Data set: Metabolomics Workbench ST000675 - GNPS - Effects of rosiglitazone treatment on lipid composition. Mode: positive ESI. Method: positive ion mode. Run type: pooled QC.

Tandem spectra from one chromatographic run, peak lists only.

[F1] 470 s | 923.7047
mz_array: [467.3708, 468.3776, 532.4136, 574.4917, 575.5032, 576.5084, 614.4852, 632.4932, 746.6101, 788.6428, 852.7217, 854.7343, 870.7297, 888.7347]
intensity_array: [18, 13, 13, 13, 16, 23, 18, 17, 13, 17, 22, 100, 54, 19]

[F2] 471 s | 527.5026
mz_array: [57.0405, 229.2259, 285.2412, 285.2566, 509.4677, 509.4968]
intensity_array: [4, 17, 87, 19, 16, 100]

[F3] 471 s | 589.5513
mz_array: [313.2716, 314.2782, 315.2805, 316.2829, 552.5098, 554.5138, 572.5268]
intensity_array: [10, 31, 36, 17, 7, 100, 7]

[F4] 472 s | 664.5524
mz_array: [313.2725, 314.2763, 315.2831, 316.2728, 339.2854, 367.2840, 379.2816, 389.3136, 390.3090, 391.3091, 549.4835, 552.3347, 629.5435, 647.5569]
intensity_array: [25, 29, 24, 11, 10, 11, 9, 11, 34, 32, 9, 13, 74, 100]

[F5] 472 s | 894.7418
mz_array: [547.4729, 549.4877, 563.4650, 575.5061, 587.4660, 591.5011, 603.4613, 621.4684, 759.6182, 825.6979, 841.6916, 843.6984, 859.6950, 894.7357]
intensity_array: [3, 17, 8, 4, 6, 6, 14, 3, 3, 6, 11, 3, 14, 100]

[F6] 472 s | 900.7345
mz_array: [277.2145, 587.4674, 589.4825, 603.4643, 611.4683, 615.4936, 627.4601, 847.6769, 865.6833, 865.7124, 882.7026, 883.7039]
intensity_array: [8, 5, 35, 6, 5, 5, 24, 5, 20, 7, 7, 100]

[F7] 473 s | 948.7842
mz_array: [493.3936, 531.3968, 601.5212, 613.4783, 615.4954, 617.5186, 629.4745, 631.4938, 795.6461, 813.6586, 879.7459, 895.7355, 913.7490, 948.7835]
intensity_array: [8, 5, 10, 6, 6, 7, 7, 6, 5, 8, 21, 18, 17, 100]

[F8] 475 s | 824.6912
mz_array: [397.3703, 495.4348, 507.3698, 533.4202, 535.4378, 549.4878, 551.4305, 577.5226, 579.5346, 665.5344, 683.6001, 751.5619, 789.6532, 807.6649]
intensity_array: [12, 12, 5, 12, 6, 25, 8, 10, 26, 4, 100, 5, 14, 5]

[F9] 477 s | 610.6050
mz_array: [311.2607, 313.2757, 337.2742, 339.2929, 575.5060, 577.5199, 593.4996, 593.5247, 610.6022]
intensity_array: [9, 34, 45, 16, 100, 16, 4, 9, 4]

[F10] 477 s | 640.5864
mz_array: [339.2916, 340.2951, 341.2983, 605.5440, 623.5530, 640.5825]
intensity_array: [29, 65, 49, 100, 11, 46]

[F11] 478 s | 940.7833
mz_array: [313.2713, 453.3528, 467.3744, 507.3710, 575.5072, 577.5217, 591.4997, 599.5073, 615.4991, 729.6158, 855.7437, 871.7426, 905.6891, 940.7816]
intensity_array: [1, 2, 4, 2, 6, 1, 2, 3, 2, 1, 12, 2, 2, 100]

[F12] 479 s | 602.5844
mz_array: [224.2374, 236.2374, 254.2495, 262.2543, 264.2684, 313.2760, 314.2783, 315.2774, 327.2914, 328.2931, 329.2965, 567.5269, 584.5756, 602.5865]
intensity_array: [4, 36, 5, 4, 7, 6, 10, 8, 6, 12, 7, 35, 6, 100]

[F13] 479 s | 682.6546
mz_array: [59.0622, 88.1129, 339.2910, 383.3057, 496.2719, 553.3421, 600.5120, 609.4017, 647.5582, 664.6087, 664.6352, 665.4621, 665.4950, 665.5569]
intensity_array: [10, 100, 7, 12, 16, 23, 24, 23, 16, 9, 9, 75, 12, 28]

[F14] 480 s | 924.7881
mz_array: [453.3588, 467.3743, 491.3734, 505.3885, 575.5029, 599.5060, 615.4995, 633.5101, 747.6168, 761.6291, 853.7302, 855.7456, 871.7372, 924.7854]
intensity_array: [9, 15, 21, 8, 23, 9, 11, 12, 12, 9, 10, 49, 21, 100]

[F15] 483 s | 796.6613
mz_array: [339.2923, 467.4102, 497.3824, 505.3934, 521.4467, 523.4014, 549.4880, 551.5035, 577.5203, 603.5385, 605.5321, 761.5901, 761.6514, 779.6497]
intensity_array: [42, 59, 92, 41, 28, 57, 100, 58, 30, 88, 28, 26, 30, 27]

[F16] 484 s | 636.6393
mz_array: [59.0641, 264.2683, 265.2532, 337.2732, 339.2936, 578.5793, 601.5196, 618.5682, 619.5253, 619.6119, 636.6418]
intensity_array: [17, 2, 2, 16, 18, 2, 33, 2, 10, 2, 100]

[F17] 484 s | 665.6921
mz_array: [337.2751, 338.2770, 339.2910, 340.2940, 365.3080, 366.3108, 367.3225, 368.3250, 602.5903, 630.5544, 648.5649]
intensity_array: [10, 13, 24, 26, 20, 25, 12, 16, 5, 100, 32]

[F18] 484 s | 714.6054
mz_array: [161.1345, 285.2435, 313.2751, 415.2809, 415.3163, 417.3017, 491.4121, 523.4749, 525.3970, 527.4086, 541.4836, 646.6259, 679.5820, 697.5778]
intensity_array: [8, 13, 17, 6, 9, 14, 61, 100, 18, 10, 6, 5, 7, 16]

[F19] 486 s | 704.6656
mz_array: [59.0639, 309.2791, 310.2831, 407.3179, 409.3382, 461.3575, 489.3831, 489.4060, 517.4268, 599.5009, 628.6157, 669.5518, 687.5439, 704.6622]
intensity_array: [11, 19, 6, 15, 5, 5, 10, 8, 10, 7, 13, 6, 18, 100]

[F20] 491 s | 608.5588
mz_array: [236.2376, 250.2519, 254.2473, 264.2678, 337.2723, 572.5759, 590.5876]
intensity_array: [22, 27, 5, 5, 38, 9, 100]

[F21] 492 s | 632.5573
mz_array: [203.1794, 254.2834, 266.2875, 267.2869, 269.2309, 361.2756, 614.5967, 614.6259, 615.5423]
intensity_array: [7, 11, 6, 10, 6, 100, 7, 13, 19]

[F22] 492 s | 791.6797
mz_array: [491.3774, 492.3779, 493.3937, 494.3940, 517.3901, 518.3956, 520.4099, 550.4908, 602.5151, 606.5525, 709.5408, 731.5854, 773.6438, 774.6287]
intensity_array: [54, 73, 20, 42, 17, 38, 13, 17, 44, 100, 42, 43, 13, 77]

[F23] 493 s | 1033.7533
mz_array: [59.0646, 88.1151, 283.2618, 283.2801, 309.2776, 335.2854, 643.5454, 819.6315, 873.6606, 899.7258, 971.6869, 1016.7159, 1025.2520, 1033.7592]
intensity_array: [1, 2, 3, 1, 12, 1, 1, 5, 6, 1, 2, 4, 5, 100]

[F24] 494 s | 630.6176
mz_array: [264.2696, 266.2846, 284.2953, 355.2854, 356.2880, 357.2912, 383.3177, 384.3203, 385.3214, 524.4765, 525.4786, 553.5116, 612.6097, 630.6084]
intensity_array: [3, 11, 2, 12, 24, 20, 3, 8, 7, 5, 20, 7, 19, 100]

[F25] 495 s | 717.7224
mz_array: [88.1136, 184.0810, 443.2971, 461.3622, 523.4748, 602.5237, 616.6044, 630.6190, 635.5178, 673.4958, 699.5802, 700.4988, 700.5748, 717.7210]
intensity_array: [42, 7, 4, 5, 10, 5, 10, 21, 11, 6, 4, 4, 13, 100]

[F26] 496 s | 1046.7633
mz_array: [309.2809, 520.4144, 656.6044, 986.6993, 1038.2377, 1038.2675, 1046.7712]
intensity_array: [14, 1, 2, 2, 3, 3, 100]

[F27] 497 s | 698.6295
mz_array: [88.1138, 310.2818, 551.5088, 698.6270]
intensity_array: [48, 2, 3, 100]

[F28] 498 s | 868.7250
mz_array: [509.3836, 523.4739, 535.4003, 561.4453, 577.4472, 577.5198, 589.4846, 595.4534, 605.4789, 693.5630, 773.6230, 817.6872, 833.6803, 868.7255]
intensity_array: [6, 16, 10, 10, 3, 9, 8, 3, 3, 4, 3, 3, 3, 100]

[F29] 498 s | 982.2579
mz_array: [281.0481, 297.0847, 309.2789, 310.2817, 341.0114, 341.0202, 355.0725, 371.1032, 371.1184, 429.0858, 429.1107, 441.3636, 445.1181, 973.7331]
intensity_array: [19, 13, 100, 38, 13, 12, 25, 21, 9, 10, 12, 12, 28, 40]

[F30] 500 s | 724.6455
mz_array: [88.1141, 451.3437, 521.4578, 577.5178, 724.6430]
intensity_array: [55, 4, 5, 14, 100]

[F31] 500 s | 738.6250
mz_array: [102.1285, 155.1060, 439.3466, 465.3600, 467.3720, 549.4899, 577.5281, 678.5123, 738.6315]
intensity_array: [16, 3, 3, 12, 5, 60, 5, 3, 100]

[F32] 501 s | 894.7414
mz_array: [535.4017, 549.4888, 551.5013, 561.4493, 587.4664, 589.4861, 603.4674, 615.5023, 621.4696, 719.5872, 843.7111, 859.7000, 877.7151, 894.7425]
intensity_array: [3, 20, 4, 3, 13, 6, 5, 2, 5, 5, 10, 6, 4, 100]

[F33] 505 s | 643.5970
mz_array: [340.2936, 341.2972, 342.3062, 343.3123, 344.3154, 369.3017, 370.3049, 383.3163, 384.3193, 398.3353, 538.4922, 606.5558, 607.5559, 608.5608]
intensity_array: [10, 18, 18, 11, 7, 17, 26, 9, 13, 7, 34, 5, 5, 100]

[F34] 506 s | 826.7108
mz_array: [467.3738, 493.3898, 535.4313, 549.4930, 551.5009, 577.5208, 791.6749, 808.7023, 826.7017]
intensity_array: [48, 100, 4, 5, 4, 45, 38, 8, 71]

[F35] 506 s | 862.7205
mz_array: [88.1132, 535.4683, 547.4495, 549.4850, 563.4321, 571.4348, 575.5024, 577.5224, 589.4489, 600.4951, 811.6716, 827.7006, 844.7156, 845.7034]
intensity_array: [37, 11, 16, 25, 19, 20, 29, 19, 29, 9, 24, 100, 12, 18]

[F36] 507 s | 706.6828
mz_array: [263.2389, 407.3192, 409.3326, 435.3486, 463.3796, 489.3941, 491.4107, 517.4248, 519.4431, 545.4594, 573.4880, 601.5209, 689.5746]
intensity_array: [7, 7, 100, 71, 18, 54, 23, 20, 62, 10, 73, 5, 16]

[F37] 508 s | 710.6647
mz_array: [88.1140, 89.1218, 383.3115, 412.3458, 413.3526, 453.3167, 466.3867, 604.6115, 605.6033, 628.5394, 693.5554, 693.5916]
intensity_array: [100, 10, 8, 8, 6, 8, 7, 14, 37, 46, 10, 8]

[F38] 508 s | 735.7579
mz_array: [88.1131, 262.2491, 264.2719, 479.3114, 612.6201, 630.6208, 647.4967, 648.6337, 653.5567, 733.3853]
intensity_array: [100, 5, 8, 7, 6, 63, 6, 28, 4, 7]

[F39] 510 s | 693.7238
mz_array: [88.1133, 262.2504, 266.2813, 339.2874, 340.2969, 394.3372, 588.6123, 606.6191, 612.6121, 630.6158, 648.6290, 658.5853, 676.6025, 693.7233]
intensity_array: [48, 5, 2, 2, 2, 3, 4, 16, 3, 16, 7, 8, 2, 100]

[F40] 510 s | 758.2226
mz_array: [147.0654, 207.0327, 221.0843, 267.0007, 281.0512, 295.1028, 326.9661, 341.0196, 355.0701, 415.0381, 429.0882, 475.0093, 503.1092, 758.2237]
intensity_array: [2, 2, 4, 1, 22, 1, 2, 9, 6, 6, 11, 1, 14, 100]

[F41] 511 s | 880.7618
mz_array: [549.4882, 550.4921, 551.4985, 563.4683, 575.5035, 577.5183, 589.4821, 591.5002, 607.4905, 617.5135, 827.7131, 845.7167, 863.7286, 880.7549]
intensity_array: [33, 9, 14, 9, 7, 8, 66, 16, 10, 10, 10, 48, 15, 100]

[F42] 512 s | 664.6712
mz_array: [59.0644, 278.2867, 279.2874, 280.2896, 367.3182, 496.2777, 549.4859, 552.3335, 588.5916, 629.4772, 629.5359, 646.6423, 647.5704, 664.6720]
intensity_array: [15, 6, 7, 2, 2, 3, 4, 3, 3, 2, 7, 29, 4, 100]

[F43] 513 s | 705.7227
mz_array: [74.0971, 266.2813, 284.3017, 319.2075, 327.0820, 340.3618, 409.3289, 588.5990, 601.5156, 606.6218, 632.6422, 645.5770, 689.5851, 705.7239]
intensity_array: [13, 11, 10, 11, 7, 6, 10, 18, 8, 92, 41, 9, 5, 100]

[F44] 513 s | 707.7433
mz_array: [407.3168, 408.3206, 409.3327, 410.3358, 434.3348, 436.3506, 574.4913, 601.5195, 602.5234, 690.5754]
intensity_array: [46, 62, 42, 60, 5, 4, 11, 13, 100, 19]

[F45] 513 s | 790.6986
mz_array: [100.1116, 102.1291, 489.3568, 491.3714, 517.3887, 534.4193, 575.4984, 577.5259, 601.5210, 603.5446, 605.5452, 730.5906, 773.6357]
intensity_array: [4, 28, 5, 18, 10, 8, 10, 8, 26, 5, 100, 8, 11]

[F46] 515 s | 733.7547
mz_array: [434.3359, 435.3481, 436.3500, 437.3634, 438.3665, 490.3983, 516.4125, 518.4290, 546.4625, 572.4773, 599.5053, 600.5087, 698.5814, 716.5912]
intensity_array: [6, 53, 100, 10, 15, 6, 6, 10, 8, 7, 16, 93, 6, 47]

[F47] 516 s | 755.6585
mz_array: [313.2719, 437.3597, 438.3668, 453.3573, 454.3599, 481.3940, 482.3894, 577.5260, 578.5212, 580.5371, 673.5462, 709.6526, 737.6490, 755.6592]
intensity_array: [3, 3, 7, 8, 13, 8, 16, 9, 45, 11, 4, 3, 38, 100]

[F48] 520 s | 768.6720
mz_array: [313.2749, 339.2899, 467.3747, 493.3915, 494.3984, 495.4044, 545.4609, 577.5188, 578.5233, 579.5278, 595.5242, 751.6412, 768.6657]
intensity_array: [10, 8, 8, 3, 3, 12, 8, 66, 10, 23, 4, 4, 100]

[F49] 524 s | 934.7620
mz_array: [601.5190, 603.5366, 604.5367, 605.5463, 615.4949, 616.5027, 617.5068, 619.5264, 775.6314, 846.6328, 881.7557, 899.7590, 916.7094, 917.7594]
intensity_array: [27, 20, 17, 26, 38, 41, 97, 33, 20, 22, 28, 100, 32, 29]

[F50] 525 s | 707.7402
mz_array: [88.1136, 407.3183, 409.3220, 433.3327, 522.4603, 524.4752, 602.5251, 620.6348, 644.6366, 690.6110, 707.7366]
intensity_array: [38, 2, 2, 2, 2, 4, 4, 17, 3, 2, 100]

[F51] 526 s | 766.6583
mz_array: [102.1286, 155.1062, 467.3703, 493.3875, 577.5190, 766.6637]
intensity_array: [19, 3, 7, 16, 79, 100]

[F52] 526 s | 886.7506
mz_array: [569.4553, 571.4741, 573.4883, 575.5048, 589.4806, 595.4702, 597.4885, 599.5024, 615.4998, 851.7135, 869.7210, 886.7447]
intensity_array: [4, 9, 12, 7, 9, 9, 7, 10, 4, 100, 6, 66]

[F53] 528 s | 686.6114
mz_array: [383.3113, 384.3220, 385.3241, 386.3269, 387.3225, 410.3362, 411.3384, 412.3385, 413.3461, 578.5220, 579.5281, 580.5314, 581.5327, 686.6097]
intensity_array: [4, 5, 18, 14, 6, 15, 21, 28, 12, 6, 9, 15, 36, 100]

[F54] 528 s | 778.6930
mz_array: [88.1136, 473.3210, 491.4041, 493.4266, 519.4418, 521.4603, 547.4720, 575.5084, 577.5202, 743.6173, 761.6335, 778.6862]
intensity_array: [29, 2, 2, 2, 18, 3, 32, 10, 2, 7, 3, 100]

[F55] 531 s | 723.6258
mz_array: [59.0631, 74.1011, 264.2681, 425.3512, 426.3765, 580.3646, 632.6276, 650.6419, 706.5018, 706.6128, 706.6512, 713.5865, 721.3118, 723.6269]
intensity_array: [12, 2, 2, 2, 2, 1, 12, 1, 15, 3, 1, 1, 2, 100]

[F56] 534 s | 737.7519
mz_array: [88.1133, 436.3506, 437.3567, 438.3630, 439.3714, 440.3738, 519.4335, 520.4371, 549.4791, 603.5258, 604.5291, 632.6365, 720.6130, 737.7489]
intensity_array: [51, 30, 51, 76, 66, 48, 23, 34, 22, 35, 73, 26, 29, 100]

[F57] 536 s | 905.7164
mz_array: [575.5047, 576.5078, 577.5211, 578.5237, 590.4860, 605.4792, 606.4820, 614.4878, 631.4940, 632.4980, 852.7170, 854.7333, 870.7272, 888.7404]
intensity_array: [40, 68, 29, 54, 31, 34, 67, 62, 48, 100, 38, 97, 94, 29]

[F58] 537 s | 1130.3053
mz_array: [223.0660, 266.9966, 281.0498, 341.0193, 355.0684, 371.1033, 415.0378, 429.0877, 445.1185, 503.1086, 519.1396, 909.7037, 1130.2960]
intensity_array: [1, 1, 3, 4, 13, 18, 1, 9, 11, 2, 3, 1, 100]

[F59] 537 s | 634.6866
mz_array: [266.2852, 284.2959, 368.3906, 616.6414]
intensity_array: [69, 14, 34, 100]

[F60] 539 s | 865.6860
mz_array: [547.4701, 548.4752, 549.4873, 550.4902, 573.4901, 574.4901, 575.5051, 576.5081, 601.5188, 602.5196, 812.7211, 830.7308, 848.7376, 865.6896]
intensity_array: [16, 27, 24, 42, 21, 51, 25, 46, 7, 18, 8, 100, 21, 82]

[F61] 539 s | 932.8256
mz_array: [601.5172, 602.5276, 603.5326, 605.5437, 614.4827, 615.4951, 617.5084, 631.4927, 632.4951, 633.5048, 879.7424, 881.7522, 897.7527, 915.7648]
intensity_array: [19, 22, 75, 20, 20, 49, 19, 19, 41, 76, 24, 56, 100, 26]

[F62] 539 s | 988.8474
mz_array: [88.1154, 102.1284, 575.5371, 577.5135, 603.5138, 896.7406, 911.7541, 919.7238, 928.7215, 953.7371, 953.7598, 970.7518, 971.8002, 988.8500]
intensity_array: [3, 4, 3, 5, 4, 4, 3, 3, 3, 7, 5, 3, 3, 100]

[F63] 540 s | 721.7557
mz_array: [88.1140, 338.2906, 424.3866, 447.3590, 576.5038, 580.5458, 606.5548, 616.6483, 622.6498, 634.6520, 686.6175, 704.6163, 704.6477, 721.7544]
intensity_array: [38, 2, 3, 2, 3, 5, 3, 2, 2, 15, 13, 4, 3, 100]

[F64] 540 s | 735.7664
mz_array: [436.3517, 437.3653, 438.3667, 461.3631, 462.3659, 464.3839, 490.4006, 547.4737, 548.4775, 550.4928, 574.4924, 576.5078, 602.5258, 718.6119]
intensity_array: [39, 45, 82, 40, 75, 29, 38, 28, 100, 66, 24, 96, 60, 24]

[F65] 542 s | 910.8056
mz_array: [577.5184, 589.4812, 593.5133, 597.4908, 599.5031, 601.5178, 611.4683, 613.4816, 615.4954, 619.5285, 637.5155, 875.7191, 875.7687, 893.7260]
intensity_array: [30, 16, 24, 12, 18, 23, 33, 51, 17, 49, 17, 22, 16, 100]

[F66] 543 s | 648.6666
mz_array: [262.2545, 282.3162, 366.3768, 382.4020, 630.6543, 648.6619]
intensity_array: [3, 14, 2, 2, 31, 100]

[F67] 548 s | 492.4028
mz_array: [102.1289, 149.0250, 251.0464, 363.1826, 492.4098]
intensity_array: [100, 7, 22, 32, 30]

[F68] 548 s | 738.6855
mz_array: [439.3740, 440.3821, 441.3845, 466.3983, 467.3994, 492.4139, 493.4160, 494.4286, 495.4318, 519.4409, 520.4443, 521.4479, 548.4764, 549.4792]
intensity_array: [28, 36, 31, 25, 27, 17, 28, 17, 19, 19, 67, 100, 20, 35]

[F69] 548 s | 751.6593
mz_array: [59.0630, 88.1158, 407.3204, 451.3607, 454.3891, 478.3602, 494.3765, 521.4623, 549.4743, 550.4881, 552.5016, 578.5013, 749.2737, 751.6544]
intensity_array: [11, 1, 1, 2, 1, 1, 1, 1, 1, 1, 1, 1, 1, 100]

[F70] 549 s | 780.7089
mz_array: [88.1138, 507.4052, 521.4576, 523.4700, 549.4883, 577.5197, 763.6434, 780.7028]
intensity_array: [44, 2, 7, 4, 20, 35, 2, 100]

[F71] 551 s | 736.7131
mz_array: [263.2383, 437.3642, 439.3793, 463.3796, 465.3957, 491.4111, 493.4271, 519.4417, 521.4586, 547.4742, 549.4893, 575.5049, 603.5364, 719.6212]
intensity_array: [8, 72, 90, 74, 46, 65, 19, 100, 36, 60, 46, 66, 33, 8]

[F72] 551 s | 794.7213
mz_array: [74.0986, 75.1002, 88.1144, 102.1289, 493.4097, 495.4240, 523.4654, 563.4868, 575.5137, 577.5200, 578.5182, 605.5410, 759.6373, 794.7186]
intensity_array: [6, 2, 6, 39, 2, 3, 4, 2, 6, 11, 2, 6, 5, 100]

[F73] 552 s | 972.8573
mz_array: [100.1116, 102.1295, 577.5159, 599.4884, 601.5172, 603.5328, 615.4946, 653.5063, 655.5428, 937.6704, 937.7831, 954.8020, 955.8000, 972.8539]
intensity_array: [2, 5, 2, 2, 3, 8, 3, 2, 2, 2, 8, 2, 3, 100]

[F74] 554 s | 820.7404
mz_array: [74.1004, 102.1292, 519.4257, 535.4736, 547.4750, 549.4901, 563.4569, 563.4884, 564.4632, 592.5050, 760.5956, 785.7075, 803.6589, 820.7319]
intensity_array: [4, 31, 6, 2, 3, 9, 4, 2, 3, 2, 3, 6, 3, 100]

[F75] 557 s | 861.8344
mz_array: [88.1139, 549.4883, 550.4935, 562.4577, 576.5088, 578.5233, 587.4698, 588.4707, 590.4883, 602.5209, 616.5071, 826.6993, 844.7134, 861.8356]
intensity_array: [16, 32, 51, 17, 15, 21, 18, 39, 16, 17, 14, 25, 100, 80]

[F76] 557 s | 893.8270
mz_array: [575.5045, 576.5082, 577.5200, 578.5236, 601.5200, 602.5240, 603.5363, 604.5386, 620.5286, 840.7517, 858.7635, 876.7755]
intensity_array: [36, 69, 20, 39, 31, 68, 11, 25, 5, 8, 100, 24]

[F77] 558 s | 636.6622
mz_array: [268.3005, 286.3071, 286.3286, 337.2694, 337.2831, 339.2902, 368.3961, 601.5154, 618.6561, 619.3925, 636.6642]
intensity_array: [26, 3, 3, 2, 1, 7, 9, 10, 29, 2, 100]

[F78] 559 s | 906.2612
mz_array: [221.0842, 281.0497, 341.0204, 355.0702, 429.0897, 577.5187, 588.5140, 590.5297, 592.5382, 606.4994, 870.7640, 888.7237, 888.7676, 906.2554]
intensity_array: [5, 5, 9, 15, 24, 2, 4, 3, 2, 3, 18, 2, 3, 100]

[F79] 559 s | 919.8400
mz_array: [601.5180, 602.5230, 603.5338, 604.5383, 866.7653, 884.7778, 902.7878]
intensity_array: [35, 66, 13, 27, 6, 100, 14]

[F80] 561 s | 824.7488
mz_array: [161.1322, 525.3938, 527.4093, 601.5195]
intensity_array: [6, 34, 28, 100]

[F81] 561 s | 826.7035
mz_array: [161.1330, 525.3985, 526.3962, 527.4016, 528.4127, 529.4200, 531.4375, 546.5265, 597.4841, 601.5228, 602.5215, 603.5256, 808.7496, 809.6650]
intensity_array: [8, 11, 23, 39, 27, 32, 16, 8, 8, 16, 65, 100, 8, 27]

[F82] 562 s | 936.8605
mz_array: [88.1129, 577.5156, 601.5233, 602.5229, 603.5283, 604.5387, 605.5444, 607.5609, 617.5175, 618.5196, 619.5248, 885.7897, 901.7814, 919.7473]
intensity_array: [38, 18, 40, 51, 67, 47, 79, 19, 49, 32, 45, 100, 70, 50]

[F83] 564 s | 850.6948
mz_array: [537.4873, 549.4793, 551.4667, 553.4174, 563.5065, 575.5044, 576.5031, 577.4894, 578.5221, 591.5007, 627.5334, 832.7448, 833.7140, 850.6923]
intensity_array: [7, 8, 30, 8, 10, 10, 7, 100, 15, 14, 27, 13, 18, 60]

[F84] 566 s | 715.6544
mz_array: [440.3809, 441.3845, 442.3865, 468.4011, 469.4151, 470.4202, 497.4502, 498.4545, 525.4763, 526.4835, 552.5112, 553.5112, 554.5149, 715.6553]
intensity_array: [21, 23, 17, 7, 14, 13, 15, 11, 12, 18, 6, 8, 13, 100]

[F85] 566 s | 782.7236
mz_array: [88.1137, 495.4408, 509.4168, 523.4730, 551.5028, 579.5389, 765.6655, 782.7179]
intensity_array: [26, 2, 2, 24, 29, 4, 2, 100]

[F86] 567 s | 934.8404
mz_array: [88.1141, 277.2155, 599.5035, 601.5198, 603.5336, 605.5506, 615.4976, 617.5144, 799.6848, 865.7628, 881.7534, 883.7759, 899.7700, 916.7916]
intensity_array: [7, 11, 26, 18, 7, 100, 76, 58, 7, 6, 22, 52, 60, 22]

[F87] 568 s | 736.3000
mz_array: [179.0027, 437.3614, 463.3828, 575.5101]
intensity_array: [25, 19, 100, 67]

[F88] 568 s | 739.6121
mz_array: [439.3792, 440.3824, 465.3949, 466.3980, 468.4146, 493.4259, 494.4293, 521.4568, 522.4601, 524.4765, 549.4883, 550.4911, 577.5206, 578.5233]
intensity_array: [38, 48, 62, 100, 23, 21, 44, 18, 54, 26, 14, 41, 16, 68]

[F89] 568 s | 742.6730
mz_array: [441.3850, 442.3886, 467.4048, 468.4029, 469.4060, 497.4447, 524.4727, 525.4666, 526.4792, 552.5054, 579.5378, 580.5319, 581.5317, 742.6705]
intensity_array: [8, 8, 11, 19, 8, 7, 5, 5, 5, 6, 5, 5, 9, 100]

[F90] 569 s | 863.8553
mz_array: [116.1438, 549.4866, 550.4915, 552.5054, 563.4667, 564.4665, 576.5049, 577.5222, 578.5233, 589.4847, 590.4867, 618.5191, 846.7234, 863.8494]
intensity_array: [28, 16, 35, 17, 16, 24, 21, 20, 44, 46, 76, 17, 100, 26]

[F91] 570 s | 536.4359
mz_array: [67.0572, 73.0522, 143.0882, 147.0662, 157.1065, 159.1217, 175.1476, 185.1300, 197.1472, 209.1297, 211.1501, 281.0541, 415.0449, 444.3837]
intensity_array: [9, 9, 13, 18, 14, 19, 15, 15, 46, 16, 11, 100, 30, 12]
